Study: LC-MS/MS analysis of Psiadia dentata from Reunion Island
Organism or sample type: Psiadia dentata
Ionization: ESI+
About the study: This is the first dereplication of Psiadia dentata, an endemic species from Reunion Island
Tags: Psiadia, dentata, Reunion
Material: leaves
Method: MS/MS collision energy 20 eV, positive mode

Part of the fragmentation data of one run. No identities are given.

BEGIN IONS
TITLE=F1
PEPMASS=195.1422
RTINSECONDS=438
177.1278 27
137.0963 100
135.1166 45
133.1013 32
119.0858 57
107.0857 42
105.0700 23
95.0857 21
93.0699 26
91.0543 53
END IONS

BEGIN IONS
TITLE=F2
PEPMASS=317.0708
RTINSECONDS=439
315.1947 63
315.0500 60
299.1998 91
281.1902 73
273.1451 100
241.1584 83
147.1165 83
145.1016 62
121.1014 70
99.0443 59
END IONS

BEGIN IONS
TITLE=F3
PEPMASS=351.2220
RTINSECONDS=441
334.2097 20
333.2062 100
322.2092 19
321.2066 93
315.1953 35
297.1853 22
293.1750 74
275.1646 20
257.1541 20
111.0808 42
END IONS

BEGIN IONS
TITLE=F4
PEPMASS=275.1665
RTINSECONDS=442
273.1461 83
257.1292 60
230.0990 67
221.0936 79
212.0880 49
209.0442 100
201.1638 41
190.0938 36
123.1172 38
98.9754 58
END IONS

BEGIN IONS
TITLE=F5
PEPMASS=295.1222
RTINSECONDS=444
293.1737 44
293.1010 26
275.2009 40
257.1895 48
245.1894 20
218.1626 20
217.1587 100
209.0444 59
199.1478 31
107.0856 19
END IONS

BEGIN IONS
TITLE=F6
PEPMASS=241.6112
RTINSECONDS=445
183.1164 73
182.0957 78
147.1167 68
133.1012 69
123.0801 85
121.1008 100
107.0852 85
95.0850 67
81.0702 72
56.9649 93
END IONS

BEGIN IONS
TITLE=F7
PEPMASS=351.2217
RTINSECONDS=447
334.2087 22
333.2057 100
322.2096 18
321.2059 90
315.1955 35
297.1849 23
293.1748 82
275.1645 21
257.1534 21
111.0806 52
END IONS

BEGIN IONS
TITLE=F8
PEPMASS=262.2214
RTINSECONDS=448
204.1831 15
203.1794 100
161.1334 13
147.1170 19
133.1017 36
119.0857 76
109.1014 13
107.0856 13
105.0702 29
95.0853 17
END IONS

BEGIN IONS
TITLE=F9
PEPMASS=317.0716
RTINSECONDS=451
315.1955 17
303.0452 16
302.0417 100
299.2006 25
273.1447 14
241.1583 19
159.1167 16
147.1165 17
133.1014 14
119.0855 14
END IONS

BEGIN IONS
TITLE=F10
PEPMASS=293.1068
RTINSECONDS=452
291.1568 1
211.0500 1
210.0482 10
209.0446 100
195.0247 1
194.0212 12
END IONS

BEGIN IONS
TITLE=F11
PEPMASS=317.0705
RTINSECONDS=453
303.0457 14
302.0423 100
END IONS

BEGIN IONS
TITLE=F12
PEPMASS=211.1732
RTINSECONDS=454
194.0206 52
151.1122 50
137.0959 42
135.1171 48
135.0806 46
133.1011 35
109.1014 100
109.0649 91
107.0854 39
95.0854 37
END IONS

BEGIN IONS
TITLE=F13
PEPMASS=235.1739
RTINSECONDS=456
222.0524 15
207.0292 8
204.0420 6
193.0496 7
192.1468 14
191.1431 100
191.0341 7
178.0625 3
176.0471 6
46.0655 6
END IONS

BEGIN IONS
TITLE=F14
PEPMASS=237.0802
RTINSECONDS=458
222.0526 22
207.0291 14
204.0421 10
193.0499 10
192.1469 14
191.1432 100
191.0343 10
178.0627 5
176.0470 10
46.0655 7
END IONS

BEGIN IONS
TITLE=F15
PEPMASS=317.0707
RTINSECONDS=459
315.1959 10
303.0456 14
302.0421 100
301.1798 11
287.0547 14
283.1694 9
275.1616 8
273.1856 8
237.0763 8
95.0854 8
END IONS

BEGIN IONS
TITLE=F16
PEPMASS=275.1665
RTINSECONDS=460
273.1461 59
261.1847 33
259.0605 28
249.1845 24
231.0653 100
221.1537 49
209.0449 31
203.0706 83
201.1641 23
121.0287 20
END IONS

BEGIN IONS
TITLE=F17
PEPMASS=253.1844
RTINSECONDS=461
235.1694 51
217.1591 29
177.1274 28
175.1483 29
175.1120 78
159.1168 32
149.1328 38
133.1015 19
107.0858 21
85.0648 100
END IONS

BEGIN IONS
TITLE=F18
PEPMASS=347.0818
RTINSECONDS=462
347.0767 100
332.0533 8
331.1904 10
329.1735 7
311.1646 5
301.1807 7
283.1690 7
255.1742 6
187.1487 5
119.0856 5
END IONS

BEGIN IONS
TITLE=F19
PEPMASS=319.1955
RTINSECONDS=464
317.0654 100
301.1797 63
283.1693 40
273.1851 43
255.1748 39
191.1433 25
187.1482 37
123.0806 42
121.0651 35
95.0855 24
END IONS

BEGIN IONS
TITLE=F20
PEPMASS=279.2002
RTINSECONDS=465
277.1769 100
261.1840 32
249.1849 22
221.1533 52
209.0442 40
203.1792 36
201.1639 39
193.0497 73
111.0804 23
107.0854 22
END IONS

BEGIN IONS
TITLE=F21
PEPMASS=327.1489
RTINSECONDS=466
316.0573 13
298.0478 5
227.0903 5
191.1435 13
134.1175 26
127.0386 5
97.0282 7
84.0519 6
83.0490 100
55.0545 31
END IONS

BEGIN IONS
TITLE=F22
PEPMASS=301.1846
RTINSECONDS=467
299.1994 82
285.1852 63
247.1328 63
187.1485 86
147.1168 63
145.1010 59
133.1016 67
121.1011 59
119.0859 87
95.0855 100
END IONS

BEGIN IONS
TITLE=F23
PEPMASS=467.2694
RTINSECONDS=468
318.2147 17
317.2104 93
303.1953 7
300.2033 16
299.2000 100
288.2024 18
287.2002 89
260.1718 12
259.1688 67
257.1541 6
END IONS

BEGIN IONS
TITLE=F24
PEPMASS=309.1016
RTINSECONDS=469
309.0972 13
278.0745 14
277.0704 100
259.0604 5
234.0889 15
222.0524 8
216.0783 5
208.0355 4
207.0291 18
191.0342 5
END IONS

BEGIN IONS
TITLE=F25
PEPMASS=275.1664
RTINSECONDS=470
273.0757 100
272.0638 8
215.0707 8
209.0449 20
205.0498 4
187.0758 7
154.0218 5
153.0184 63
148.0479 4
147.0443 41
END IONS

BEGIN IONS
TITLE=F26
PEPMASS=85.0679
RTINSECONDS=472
85.0667 9
81.9594 9
81.0140 9
79.0077 8
74.9757 14
71.9517 36
58.0656 11
56.9650 100
55.9354 16
45.0466 8
END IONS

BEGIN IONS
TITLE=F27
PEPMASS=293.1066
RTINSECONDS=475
291.1571 2
291.0867 3
259.1306 2
211.0500 1
210.0480 10
209.0444 100
194.0212 6
85.0649 16
59.0495 4
57.0702 7
END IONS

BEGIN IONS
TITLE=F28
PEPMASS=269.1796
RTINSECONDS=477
235.1693 69
233.1540 65
217.1588 71
181.0384 100
175.1478 75
163.1118 96
159.1163 67
147.1168 74
107.0853 73
99.0442 98
END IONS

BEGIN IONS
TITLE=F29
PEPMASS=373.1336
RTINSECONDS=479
371.1813 100
363.1841 16
345.1717 20
331.0801 27
327.1624 12
317.0630 13
201.1647 18
161.1328 16
133.1004 16
109.1013 15
END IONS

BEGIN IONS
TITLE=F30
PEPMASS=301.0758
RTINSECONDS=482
287.0503 17
286.0468 100
285.1848 24
187.1481 26
145.1013 10
133.1012 12
119.0854 16
111.0442 29
95.0854 36
81.0699 10
END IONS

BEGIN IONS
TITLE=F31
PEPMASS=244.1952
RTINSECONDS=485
242.2840 90
226.1806 37
199.1480 100
197.1322 41
159.1169 33
157.1013 74
145.1012 38
131.9741 43
121.1012 35
107.0852 34
END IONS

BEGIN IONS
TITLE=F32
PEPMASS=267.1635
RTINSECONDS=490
264.2232 24
217.1589 34
191.1433 48
191.1071 65
175.1484 24
175.1124 24
173.1329 23
149.0962 100
147.1170 30
85.0648 48
END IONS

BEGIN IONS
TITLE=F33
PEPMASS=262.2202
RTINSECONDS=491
262.2164 100
203.1797 12
201.1640 3
195.0292 17
147.1171 3
133.1015 3
119.0856 14
107.0858 3
105.0701 7
69.0701 3
END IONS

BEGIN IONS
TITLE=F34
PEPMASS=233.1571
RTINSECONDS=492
217.1588 78
191.1431 48
175.1116 58
159.1168 57
149.0963 86
147.1170 50
121.1014 100
119.0856 48
107.0859 48
105.0700 56
END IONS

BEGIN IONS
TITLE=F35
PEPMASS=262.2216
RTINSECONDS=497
236.0444 24
227.0392 23
220.0287 24
203.1794 100
182.0777 18
177.0857 42
147.1169 23
119.0858 53
105.0698 29
95.0854 23
END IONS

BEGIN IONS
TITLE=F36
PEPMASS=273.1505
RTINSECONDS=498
217.1592 100
199.1483 45
193.0388 95
175.0278 49
159.1177 74
147.1171 66
145.1016 89
133.1021 42
119.0859 65
89.0596 38
END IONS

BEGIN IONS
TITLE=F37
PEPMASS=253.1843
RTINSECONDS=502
235.1696 80
217.1590 56
207.1746 88
193.1227 51
189.1640 100
177.1276 53
175.1119 50
147.1172 46
95.0855 44
85.0649 45
END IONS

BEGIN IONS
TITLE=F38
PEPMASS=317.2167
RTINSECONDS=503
315.1952 25
299.1998 31
287.2005 66
275.1615 100
259.1689 67
205.1227 20
133.1012 24
121.1014 22
111.0805 26
95.0857 22
END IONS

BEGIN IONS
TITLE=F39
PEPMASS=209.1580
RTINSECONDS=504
175.1114 44
173.0830 41
164.0775 100
155.0722 35
147.1169 29
133.1015 32
123.0802 37
107.0853 33
97.9914 29
56.9650 87
END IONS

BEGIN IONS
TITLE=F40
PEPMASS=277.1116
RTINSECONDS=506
275.1621 29
259.2057 9
241.1953 6
236.0641 5
235.0605 39
222.0482 13
221.0446 100
201.1641 18
193.0498 10
111.0806 6
END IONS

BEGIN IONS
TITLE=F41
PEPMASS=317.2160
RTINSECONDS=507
299.2009 55
288.2046 20
287.2006 100
259.1696 89
217.1225 25
205.1228 26
133.1012 21
121.1015 21
111.0807 53
95.0856 22
END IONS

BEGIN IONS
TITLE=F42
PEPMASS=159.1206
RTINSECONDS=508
159.1168 100
157.1014 9
144.0934 48
131.0856 55
130.0775 18
129.0699 22
119.0856 15
117.0698 20
105.0700 47
91.0543 8
END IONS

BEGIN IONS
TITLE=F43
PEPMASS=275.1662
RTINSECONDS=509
273.1465 8
259.2057 6
241.1953 4
235.0606 4
222.0483 13
221.0448 100
209.0453 4
201.1644 13
193.0498 8
111.0810 4
END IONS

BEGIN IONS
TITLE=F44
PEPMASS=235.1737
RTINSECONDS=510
219.1745 100
201.1643 59
177.1276 36
163.1120 54
159.1172 37
151.1123 32
137.0963 38
123.0806 31
109.1013 45
107.0859 33
END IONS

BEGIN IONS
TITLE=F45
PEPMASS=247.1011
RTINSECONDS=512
181.0393 1
180.0377 12
179.0341 100
151.0393 2
133.0287 2
123.0441 2
69.0701 16
END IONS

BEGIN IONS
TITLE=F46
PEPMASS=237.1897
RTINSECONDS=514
235.1696 100
217.1588 35
193.1202 19
192.1148 79
179.1067 18
175.1118 20
163.1122 23
113.0599 25
93.0697 22
71.0493 19
END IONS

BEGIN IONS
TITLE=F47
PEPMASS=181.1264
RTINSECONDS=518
163.1119 71
145.1015 25
139.0755 21
135.1170 100
121.1014 45
107.0857 86
95.0855 45
93.0699 50
81.0700 18
79.0544 13
END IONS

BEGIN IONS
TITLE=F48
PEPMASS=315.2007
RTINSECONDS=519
297.1851 100
269.1896 53
257.1538 60
163.1118 65
145.1017 41
133.1011 45
121.1011 51
109.1014 50
107.0861 41
95.0855 49
END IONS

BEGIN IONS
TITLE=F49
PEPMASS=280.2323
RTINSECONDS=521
246.1373 14
210.0481 22
209.0446 100
203.1790 12
201.1641 29
194.0215 11
163.1121 23
147.1170 11
121.1010 11
107.0859 11
END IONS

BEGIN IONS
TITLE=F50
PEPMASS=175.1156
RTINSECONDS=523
175.1120 100
160.0885 62
147.1172 9
147.0805 32
146.0728 31
145.0651 21
133.0651 15
121.0651 39
119.0857 17
105.0700 31
END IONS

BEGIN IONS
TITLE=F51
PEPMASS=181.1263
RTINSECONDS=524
181.1227 100
163.1121 57
145.1014 21
139.0757 15
135.1172 72
121.1013 31
107.0859 59
95.0856 33
93.0701 35
81.0701 16
END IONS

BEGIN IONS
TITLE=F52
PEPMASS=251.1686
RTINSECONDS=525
233.1538 39
218.1669 99
191.1431 100
176.1196 59
175.1119 46
147.1172 41
119.0862 38
109.1016 38
107.0859 47
95.0857 56
END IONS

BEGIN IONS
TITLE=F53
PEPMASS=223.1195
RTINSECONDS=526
203.1796 36
177.0733 86
176.0650 28
172.1250 71
163.0577 100
147.1170 32
119.0857 27
107.0857 46
105.0699 32
95.0855 33
END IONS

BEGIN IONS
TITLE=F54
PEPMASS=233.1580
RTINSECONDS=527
217.1591 69
199.1487 37
189.1641 21
179.1071 39
177.1275 28
175.1120 37
159.1169 17
147.1170 18
121.0651 100
59.0495 59
END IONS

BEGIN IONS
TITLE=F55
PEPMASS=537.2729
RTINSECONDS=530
537.2672 100
535.3253 1
535.2858 2
535.2503 6
534.3378 2
365.1203 2
346.1009 5
345.0964 25
257.1527 1
83.0495 2
END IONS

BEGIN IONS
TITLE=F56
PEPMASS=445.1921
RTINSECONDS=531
445.1859 17
443.2386 6
424.0218 10
362.0950 18
361.0916 100
345.0962 15
315.1943 4
297.1854 3
101.0597 10
83.0494 5
END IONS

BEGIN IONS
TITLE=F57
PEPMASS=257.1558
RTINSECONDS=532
221.0366 37
212.0318 100
201.1640 45
193.0381 36
163.0518 33
159.1169 29
157.0520 24
145.1015 31
107.0861 25
95.0855 28
END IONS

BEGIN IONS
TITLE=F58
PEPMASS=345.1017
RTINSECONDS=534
330.0735 37
121.1020 24
121.0642 31
121.0289 100
119.0856 19
111.0803 66
109.1016 20
107.0852 19
95.0858 25
83.0492 18
END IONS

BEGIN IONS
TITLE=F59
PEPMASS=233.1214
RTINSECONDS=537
217.1586 51
199.1483 100
177.1277 56
177.0550 82
175.1484 36
175.1120 51
159.1170 56
123.0806 43
121.0650 42
95.0858 41
END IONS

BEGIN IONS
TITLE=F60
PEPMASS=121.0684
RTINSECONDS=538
121.0651 53
105.0450 18
103.0544 11
95.0491 28
93.0699 27
92.0576 9
91.0542 100
81.0336 8
77.0387 27
53.0389 57
END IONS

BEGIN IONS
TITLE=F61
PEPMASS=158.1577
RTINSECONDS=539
144.0938 12
142.0784 10
131.1182 13
131.0857 13
125.0360 17
121.0649 12
116.0307 100
107.0253 21
105.0695 14
102.0914 10
END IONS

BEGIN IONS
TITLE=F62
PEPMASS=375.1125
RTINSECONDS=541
360.0831 95
342.0741 41
121.0663 44
101.0600 100
95.0859 61
83.0494 53
END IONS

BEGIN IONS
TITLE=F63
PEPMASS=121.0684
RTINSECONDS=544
121.0648 100
105.0450 30
103.0543 16
95.0492 28
93.0699 28
92.0573 9
91.0540 99
77.0387 23
65.0388 9
53.0389 59
END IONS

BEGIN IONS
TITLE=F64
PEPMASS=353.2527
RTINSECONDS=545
351.2154 9
333.2062 12
315.1953 14
315.0863 100
255.0343 10
209.0446 69
178.1306 9
177.1275 75
121.0651 13
80.0497 34
END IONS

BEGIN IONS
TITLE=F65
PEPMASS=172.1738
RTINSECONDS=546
172.1698 100
160.0881 40
147.0801 14
146.0734 12
130.1594 30
121.0650 28
116.1073 72
105.0700 18
60.0447 26
57.0702 20
END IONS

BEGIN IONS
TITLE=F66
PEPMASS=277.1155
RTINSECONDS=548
211.0497 2
210.0480 17
209.0448 100
195.0244 2
194.0210 23
69.0701 13
END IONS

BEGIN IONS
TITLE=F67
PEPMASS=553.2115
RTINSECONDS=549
551.2424 1
493.2101 1
279.1131 2
278.1107 14
277.1069 71
211.0497 1
210.0480 12
209.0445 100
END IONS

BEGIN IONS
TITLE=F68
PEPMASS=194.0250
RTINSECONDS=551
194.0211 100
179.0695 21
175.1117 20
166.0261 23
138.0311 21
137.0598 53
135.1169 21
123.9640 20
107.0857 29
93.0696 22
END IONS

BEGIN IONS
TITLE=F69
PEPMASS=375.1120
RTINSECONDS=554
375.1071 100
361.0887 1
360.0846 6
359.0774 1
346.0645 1
345.0620 4
292.0901 2
291.0867 12
83.0495 1
END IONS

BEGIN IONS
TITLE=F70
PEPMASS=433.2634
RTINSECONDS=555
334.2098 18
333.2064 100
315.1959 20
297.1852 20
275.1642 11
257.1542 9
239.1285 23
133.1012 12
109.1014 16
83.0494 17
END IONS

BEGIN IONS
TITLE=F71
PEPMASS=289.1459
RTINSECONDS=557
246.1552 11
245.1513 100
224.1733 25
223.1695 94
205.1588 43
137.0964 12
135.1170 13
125.0965 20
107.0859 12
71.0492 18
END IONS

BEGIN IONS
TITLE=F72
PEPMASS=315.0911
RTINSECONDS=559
301.0661 6
300.0571 100
135.0445 11
119.0859 4
109.1012 6
107.0866 6
95.0854 9
93.0700 5
83.0495 5
81.0700 5
END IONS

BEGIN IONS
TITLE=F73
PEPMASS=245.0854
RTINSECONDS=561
217.0857 10
217.0376 5
207.0139 15
189.0918 5
180.0377 9
179.0345 100
149.0233 36
133.0288 12
121.0293 5
67.0544 36
END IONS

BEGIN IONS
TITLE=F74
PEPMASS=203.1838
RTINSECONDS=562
203.1799 100
161.1329 42
147.1173 94
133.1015 49
119.0858 76
109.1014 64
107.0859 32
105.0701 93
95.0857 65
81.0699 34
END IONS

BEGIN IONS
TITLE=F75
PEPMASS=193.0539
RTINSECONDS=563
178.0262 65
174.1488 89
157.0881 76
137.0600 79
135.1171 53
133.1015 57
133.0283 100
123.9640 81
107.0854 80
98.0967 49
END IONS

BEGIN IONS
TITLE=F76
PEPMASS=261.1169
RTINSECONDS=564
259.1662 25
245.1532 17
204.1834 11
203.1797 100
201.1645 14
193.0496 98
147.1170 16
119.0855 14
109.1015 11
105.0702 12
END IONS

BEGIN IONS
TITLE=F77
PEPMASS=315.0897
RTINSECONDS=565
301.0671 10
300.0571 100
135.0450 17
121.0285 51
119.0851 6
109.1020 7
107.0857 7
95.0857 11
93.0701 7
83.0494 7
END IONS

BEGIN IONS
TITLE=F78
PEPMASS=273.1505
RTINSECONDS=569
209.0445 100
194.0209 12
193.0388 10
137.0959 6
135.0806 19
107.0854 7
105.0700 6
95.0853 6
93.0694 7
83.0495 6
END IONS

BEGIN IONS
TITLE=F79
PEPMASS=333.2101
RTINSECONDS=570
331.1881 56
331.0793 47
315.1946 69
297.1825 45
287.2002 100
275.1638 57
273.1842 43
269.1908 43
257.1530 56
95.0855 43
END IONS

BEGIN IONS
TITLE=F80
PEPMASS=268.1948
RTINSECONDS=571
251.1639 39
235.1699 17
233.1535 40
207.1384 46
205.1591 23
191.1429 57
163.1118 100
159.1173 18
121.1014 28
119.0851 16
END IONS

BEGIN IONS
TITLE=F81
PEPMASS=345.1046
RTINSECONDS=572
330.0670 100
151.0397 27
83.0493 9
END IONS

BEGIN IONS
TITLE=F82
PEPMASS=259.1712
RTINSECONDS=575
257.1515 100
203.1794 57
201.1640 100
193.0491 75
193.0397 60
159.1170 45
121.1017 50
119.0858 51
107.0856 48
105.0700 46
END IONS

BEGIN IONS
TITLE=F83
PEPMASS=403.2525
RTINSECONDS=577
401.2286 45
345.0977 25
321.0962 89
315.1945 25
285.2207 34
283.1688 25
201.1641 33
171.1385 100
159.1183 25
83.0494 62
END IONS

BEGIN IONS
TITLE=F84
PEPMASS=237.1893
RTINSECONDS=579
180.1467 14
179.1432 100
167.1432 21
161.1326 19
151.1119 18
121.1014 38
119.0857 19
109.1014 13
95.0855 19
71.0494 22
END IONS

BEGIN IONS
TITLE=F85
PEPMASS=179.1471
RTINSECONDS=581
179.1435 13
165.0858 5
121.0651 20
110.0684 7
109.0650 93
98.0684 6
97.0649 100
95.0855 6
83.0494 5
81.0700 6
END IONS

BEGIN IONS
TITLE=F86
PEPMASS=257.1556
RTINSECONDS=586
219.1746 41
201.1639 78
159.1172 57
145.1017 42
121.1014 100
119.0856 47
109.1016 43
107.0859 52
105.0701 38
95.0857 57
END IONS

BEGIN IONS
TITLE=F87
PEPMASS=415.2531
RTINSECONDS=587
397.1651 14
316.1998 19
315.1956 100
297.1849 29
269.1902 23
221.1179 32
201.1644 61
133.1014 17
109.1016 28
83.0493 32
END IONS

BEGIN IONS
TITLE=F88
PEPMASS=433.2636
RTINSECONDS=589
333.2062 23
316.1992 21
315.1954 100
297.1851 35
275.1644 23
257.1538 22
221.1177 19
201.1642 24
83.0493 92
55.0545 23
END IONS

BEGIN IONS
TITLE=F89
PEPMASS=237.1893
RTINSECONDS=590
219.1749 40
179.1434 100
161.1327 36
159.1171 41
109.1015 35
107.0858 39
95.0856 46
93.0699 35
85.0649 39
71.0494 60
END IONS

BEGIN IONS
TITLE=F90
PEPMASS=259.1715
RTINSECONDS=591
257.1517 100
203.1794 7
201.1645 23
193.0501 6
159.1168 6
145.1013 9
119.0860 6
107.0862 5
105.0703 5
95.0857 5
END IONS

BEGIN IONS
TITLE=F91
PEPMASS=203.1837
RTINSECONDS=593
201.1642 11
160.1205 24
159.1170 100
147.1172 7
145.1011 13
144.0935 7
131.0857 22
119.0856 8
105.0701 15
95.0856 16
END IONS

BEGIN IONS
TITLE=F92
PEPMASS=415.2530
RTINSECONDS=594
316.1993 22
315.1956 100
297.1858 22
269.1907 24
221.1178 38
201.1643 64
133.1014 19
109.1014 36
95.0857 18
83.0492 20
END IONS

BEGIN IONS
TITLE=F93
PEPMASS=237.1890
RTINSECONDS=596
179.1434 100
161.1327 51
121.1014 100
119.0857 47
109.1014 38
107.0858 43
95.0856 68
93.0700 41
81.0700 41
71.0493 35
END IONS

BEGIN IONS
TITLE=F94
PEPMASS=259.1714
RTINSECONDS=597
257.1516 100
203.1792 12
201.1640 9
161.1328 5
109.1016 5
107.0858 8
105.0699 6
95.0855 6
93.0697 5
81.0698 9
END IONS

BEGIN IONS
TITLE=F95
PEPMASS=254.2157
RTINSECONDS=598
201.1640 72
161.1327 63
159.1173 42
121.1015 100
119.0856 47
109.1015 56
107.0857 68
95.0856 65
93.0698 34
81.0700 44
END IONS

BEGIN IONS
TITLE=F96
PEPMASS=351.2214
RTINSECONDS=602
351.2169 30
333.2065 77
321.2064 57
315.1959 51
297.1852 27
294.1784 19
293.1748 100
275.1645 33
257.1539 30
111.0807 35
END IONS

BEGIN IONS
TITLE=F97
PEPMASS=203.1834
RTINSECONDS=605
203.1798 100
201.1640 45
159.1172 89
147.1173 89
145.1016 64
133.1014 50
119.0858 63
109.1018 38
105.0701 81
95.0856 79
END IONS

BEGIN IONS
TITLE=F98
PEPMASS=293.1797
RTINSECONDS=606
257.1543 1
225.0655 2
224.0638 15
223.0601 100
209.0402 1
208.0367 10
207.0295 1
190.0262 2
107.0859 1
69.0700 2
END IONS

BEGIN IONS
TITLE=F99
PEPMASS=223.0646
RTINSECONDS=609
220.1782 23
209.0404 13
208.0369 100
207.0294 42
190.0264 43
179.0344 15
177.1642 9
162.0315 10
107.0858 11
95.0856 11
END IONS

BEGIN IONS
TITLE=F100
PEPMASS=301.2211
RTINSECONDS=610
283.2056 85
243.1745 55
207.1744 33
149.1327 47
147.0806 36
111.0807 100
109.1014 33
95.0854 52
95.0491 91
81.0335 53
END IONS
